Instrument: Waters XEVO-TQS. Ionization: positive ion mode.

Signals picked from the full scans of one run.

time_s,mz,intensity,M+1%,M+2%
361,407.981,2.0e6,-,-
361,466.289,1.8e6,-,-
361,507.957,1.8e6,-,-
361,396.140,1.6e6,-,-
361,345.896,1.6e6,-,-
361,139.991,1.6e6,-,-
361,358.441,1.6e6,-,-
361,359.273,1.4e6,-,-
361,431.855,1.2e6,-,-
361,466.545,1.2e6,-,-
361,336.935,1.2e6,-,-
361,422.958,9.6e5,-,-
361,386.219,8.8e5,-,-
361,508.149,8.2e5,-,-
361,235.679,7.7e5,-,-
364,358.953,2.9e6,-,-
364,500.916,2.1e6,-,-
364,537.015,1.5e6,-,-
364,500.980,1.4e6,-,-
364,162.009,1.2e6,-,-
364,144.984,1.1e6,-,-
364,467.121,9.8e5,-,-
364,457.137,9.7e5,-,-
367,359.081,3.2e6,-,-
367,422.190,1.7e6,-,-
367,507.253,1.5e6,-,-
367,359.145,1.5e6,-,-
367,358.377,1.1e6,-,-
367,490.163,9.9e5,-,-
367,500.404,9.6e5,-,-
367,359.977,9.1e5,-,-
367,386.155,9.0e5,-,-
370,422.510,1.6e6,-,-
370,493.171,1.5e6,-,-
370,430.254,1.4e6,-,-
370,500.532,1.4e6,-,-
370,144.792,1.3e6,-,-
370,467.057,9.8e5,-,-
370,144.728,8.2e5,-,-
370,430.702,7.5e5,-,-
